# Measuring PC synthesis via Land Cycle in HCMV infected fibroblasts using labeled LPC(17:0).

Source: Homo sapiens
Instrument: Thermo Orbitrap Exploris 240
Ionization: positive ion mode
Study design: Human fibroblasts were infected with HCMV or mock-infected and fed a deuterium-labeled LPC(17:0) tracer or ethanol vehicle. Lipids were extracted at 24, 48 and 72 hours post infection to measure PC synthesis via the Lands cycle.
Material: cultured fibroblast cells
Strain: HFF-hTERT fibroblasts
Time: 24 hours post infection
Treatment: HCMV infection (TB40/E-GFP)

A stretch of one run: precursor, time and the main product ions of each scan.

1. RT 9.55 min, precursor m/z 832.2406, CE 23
<mzs>140.0880 142.1075 164.7964 184.0732 185.0776 202.0782 221.0844 239.0954 281.0516 299.0622 355.0695 355.0952 359.0305 386.3350 415.0377 429.0886 470.4099 503.1080 675.9505 690.6460 745.4748</mzs>
<intensities>499 498 519 8530 733 1921 1816 1904 1432 2188 10000 570 933 518 1344 1159 617 1202 532 779 818</intensities>

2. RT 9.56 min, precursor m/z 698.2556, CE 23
<mzs>74.0145 102.1276 202.0773 211.1838 221.0843 239.0947 248.2993 266.3256 270.1455 295.1030 369.1216 397.3318 481.4223 508.4432 509.4550 517.7570 536.4761 537.4867 679.6796 680.6848</mzs>
<intensities>1151 10000 5649 1166 2576 3191 1043 1049 1115 3489 3240 2419 2250 1438 4932 1174 1459 2386 4011 1481</intensities>

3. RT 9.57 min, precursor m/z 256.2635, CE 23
<mzs>256.2632</mzs>
<intensities>10000</intensities>

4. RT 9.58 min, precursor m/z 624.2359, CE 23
<mzs>67.0674 113.0281 124.1294 135.9514 202.0777 232.1833 239.0952 284.8584 292.7546 295.1020 352.3374</mzs>
<intensities>1937 2001 2024 1907 10000 1991 3113 2023 2430 4607 1981</intensities>

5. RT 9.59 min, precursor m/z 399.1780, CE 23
<mzs>116.1070 134.1174 202.0778 380.3518 381.3548 399.1775</mzs>
<intensities>119 182 247 144 131 10000</intensities>

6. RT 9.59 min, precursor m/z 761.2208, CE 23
<mzs>184.0732 185.0769 202.0780 299.0615</mzs>
<intensities>10000 547 488 559</intensities>

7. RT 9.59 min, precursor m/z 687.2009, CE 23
<mzs>75.0904 99.1340 105.0817 126.8356 189.0218 202.0777 205.2248 214.2602 344.7240 355.0694 356.0701 358.0701 360.0288 361.0257 362.0268 384.4250 429.0869 430.0878 431.0897 432.0865 491.4375 546.6057 596.2957 634.0359 644.5891 687.2055</mzs>
<intensities>1521 1400 1472 1698 1444 6941 1607 1966 1897 2771 4228 2099 2376 3503 2683 1700 2294 8086 3667 10000 1658 1686 1855 1850 1728 1662</intensities>

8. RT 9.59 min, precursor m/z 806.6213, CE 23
<mzs>85.1011 102.1276 184.0739 202.0780 705.5004 719.4581</mzs>
<intensities>468 10000 651 936 2993 709</intensities>

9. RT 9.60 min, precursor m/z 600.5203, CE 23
<mzs>64.0745 202.0777 451.2774 492.7437</mzs>
<intensities>2277 10000 2539 2769</intensities>

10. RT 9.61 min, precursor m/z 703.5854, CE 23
<mzs>88.9780 184.0732 202.0780 703.5839</mzs>
<intensities>70 439 161 10000</intensities>

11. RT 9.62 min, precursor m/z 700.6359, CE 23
<mzs>111.9855 133.0659 145.9798 202.0775 297.0999 306.7753 316.6572 369.1206 398.3352 399.3366 422.2488 427.3704 482.4250 483.4308 510.4569 511.4634 538.4965 539.4927 615.1399 658.6049</mzs>
<intensities>2181 2116 2481 10000 2935 2346 2268 3204 4221 2302 2470 2415 2739 3241 4925 9648 2559 5957 2274 2510</intensities>

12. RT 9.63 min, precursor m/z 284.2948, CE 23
<mzs>202.0777 284.2945</mzs>
<intensities>119 10000</intensities>

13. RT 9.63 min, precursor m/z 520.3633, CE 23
<mzs>86.9484 95.0729 117.8437 154.8010 166.9890 175.8257 202.0779 323.1740 399.4083</mzs>
<intensities>2251 2627 2343 2321 2251 2588 10000 2493 2408</intensities>

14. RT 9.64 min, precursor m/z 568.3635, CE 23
<mzs>60.9701 91.9863 169.1068 201.2204 202.0780 239.0341 267.3224 437.2453 542.7816 552.3208</mzs>
<intensities>2080 2417 2463 2251 10000 2429 2350 2219 2749 2246</intensities>

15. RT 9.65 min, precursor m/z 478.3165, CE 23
<mzs>89.8790 138.9040 202.0779 203.0812 273.9688 314.8416</mzs>
<intensities>1437 1417 10000 1858 1512 1545</intensities>

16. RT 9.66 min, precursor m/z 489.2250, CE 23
<mzs>59.9679 202.0777 295.3341 296.0139 377.1885 377.3744 411.1411 418.9961 433.2516 489.2251</mzs>
<intensities>121 659 136 152 275 150 163 140 475 10000</intensities>

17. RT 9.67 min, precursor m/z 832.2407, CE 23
<mzs>92.0783 106.9782 110.9895 114.0196 184.0733 202.0778 221.0846 239.0954 281.0520 299.0620 300.0624 302.7993 317.8144 327.0174 355.0700 356.0720 427.0034 429.0878 430.0872 463.8234 489.0537 512.1638 538.6866 745.4787</mzs>
<intensities>843 938 1009 967 8530 4478 1643 1737 1243 3728 1925 798 1000 945 10000 6631 846 1890 1008 970 1018 877 994 1359</intensities>

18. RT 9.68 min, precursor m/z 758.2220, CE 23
<mzs>149.0452 167.0557 184.0732 202.0780 221.0844 225.0435 239.0949 281.0510 295.1035 299.0615 341.0179 355.0698 359.0284 369.1239 415.0359 429.0885 475.0039 503.1065 758.2217</mzs>
<intensities>859 772 4919 1512 1659 929 1926 3625 686 10000 1100 4490 3813 591 4148 5615 499 5493 572</intensities>

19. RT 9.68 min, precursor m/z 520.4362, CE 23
<mzs>86.1075 139.0631 202.0777 203.0847 274.8599 295.7366 357.2726 366.0824 401.9597 467.5134 474.6547</mzs>
<intensities>1681 1715 10000 1515 1943 1833 1700 1796 1908 1777 1873</intensities>

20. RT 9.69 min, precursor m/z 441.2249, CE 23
<mzs>202.0775 227.0295 324.1240 335.8366 364.6948 394.2982 408.6959 441.2244</mzs>
<intensities>353 87 77 82 90 78 81 10000</intensities>

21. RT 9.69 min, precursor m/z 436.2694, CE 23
<mzs>54.0412 71.0744 183.9071 202.0778 290.8857 368.2289 388.9111</mzs>
<intensities>1932 1637 1759 10000 1942 1643 1689</intensities>

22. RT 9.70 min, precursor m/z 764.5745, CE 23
<mzs>102.1276 184.0733 202.0780 551.3278 579.5276 607.3913 663.4523 705.5064</mzs>
<intensities>10000 505 1671 430 423 1393 2316 666</intensities>

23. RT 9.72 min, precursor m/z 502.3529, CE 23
<mzs>61.0670 75.0283 149.0446 202.0780 223.0045 237.9206 281.0509 299.0615 415.0362</mzs>
<intensities>2610 2620 2861 10000 2664 2998 2983 6880 5474</intensities>

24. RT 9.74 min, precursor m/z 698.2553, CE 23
<mzs>102.1276 108.1311 165.8942 172.0759 202.0773 215.9679 221.0842 239.0949 261.2481 295.1037 299.0606 352.0109 369.1212 397.3312 425.3627 453.3925 481.4249 509.4553 537.4882 541.4637</mzs>
<intensities>8823 1052 956 908 5874 916 2939 3425 1041 3682 976 1005 4565 3247 1844 2404 3906 10000 6763 1019</intensities>

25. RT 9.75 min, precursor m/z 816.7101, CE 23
<mzs>102.1276 184.0732 202.0774 631.5662</mzs>
<intensities>10000 3958 1421 1481</intensities>

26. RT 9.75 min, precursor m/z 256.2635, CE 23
<mzs>202.0779 256.2631</mzs>
<intensities>67 10000</intensities>

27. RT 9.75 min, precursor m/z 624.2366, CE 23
<mzs>101.9535 164.9290 202.0779 221.0846 252.7582 295.1024 538.0664 603.0223</mzs>
<intensities>2192 2157 10000 4673 2083 4441 2386 2417</intensities>

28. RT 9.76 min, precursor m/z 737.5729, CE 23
<mzs>191.9695 202.0776 328.0101 488.0854 574.8325 737.5715</mzs>
<intensities>135 496 148 134 135 10000</intensities>

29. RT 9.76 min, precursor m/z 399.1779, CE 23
<mzs>116.1068 134.1174 202.0780 380.3519 381.3560 399.1777</mzs>
<intensities>122 169 193 97 112 10000</intensities>

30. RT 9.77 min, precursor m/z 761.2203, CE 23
<mzs>184.0732 185.0772 202.0783 299.0620 300.0623 301.0584</mzs>
<intensities>10000 446 638 488 425 401</intensities>

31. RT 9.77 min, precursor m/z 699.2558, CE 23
<mzs>102.1236 102.1276 184.9617 202.0772 221.0844 239.0943 295.1026 397.3319 425.3638 453.3949 481.4261 482.4299 509.4558 510.4590 533.4206 537.4861 538.4896</mzs>
<intensities>1398 6992 916 4766 1125 1054 1841 3799 3003 2325 2910 1100 10000 2759 912 5718 2151</intensities>

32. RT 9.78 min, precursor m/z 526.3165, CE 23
<mzs>69.0775 93.0798 133.0858 202.0776 212.0295 327.2011 398.9024 441.2247</mzs>
<intensities>1805 1908 3816 10000 2023 4666 1938 3604</intensities>

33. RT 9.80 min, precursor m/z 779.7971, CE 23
<mzs>91.9921 103.8618 184.0736 202.0781 343.0777 565.9617</mzs>
<intensities>2441 1989 3174 10000 2312 2235</intensities>

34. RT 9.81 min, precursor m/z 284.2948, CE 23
<mzs>202.0778 284.2946</mzs>
<intensities>142 10000</intensities>

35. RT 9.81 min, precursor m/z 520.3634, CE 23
<mzs>103.9163 151.1611 168.9838 173.0490 202.0779 203.0808 299.0606 320.9932 349.8998 436.3945 505.0233</mzs>
<intensities>2642 2542 2400 2188 10000 2625 2372 2086 2446 2322 2234</intensities>

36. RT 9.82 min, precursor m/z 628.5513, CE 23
<mzs>113.9346 121.0854 161.8986 202.0781 324.1735</mzs>
<intensities>2150 1992 2323 10000 1874</intensities>

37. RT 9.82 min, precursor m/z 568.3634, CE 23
<mzs>64.0214 126.8785 126.8839 202.0778 203.0821 216.8551 257.1692 483.2706</mzs>
<intensities>1740 1648 1821 10000 2029 1742 1721 3376</intensities>

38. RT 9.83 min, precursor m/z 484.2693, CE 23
<mzs>63.9034 133.0856 194.0661 202.0775 381.2809 399.1756 467.3572 484.2746</mzs>
<intensities>687 1460 748 4629 763 1176 2373 10000</intensities>

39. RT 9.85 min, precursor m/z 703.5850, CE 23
<mzs>184.0734 202.0771 703.5838</mzs>
<intensities>225 131 10000</intensities>

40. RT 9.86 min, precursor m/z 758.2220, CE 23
<mzs>91.0574 149.0450 167.0558 184.0732 202.0781 221.0842 225.0432 239.0945 281.0507 295.1032 299.0616 341.0182 355.0697 359.0283 415.0367 429.0887 503.1071 758.2238</mzs>
<intensities>413 916 671 2646 1056 1512 825 1785 3025 652 10000 648 3503 3201 3574 5571 5181 750</intensities>
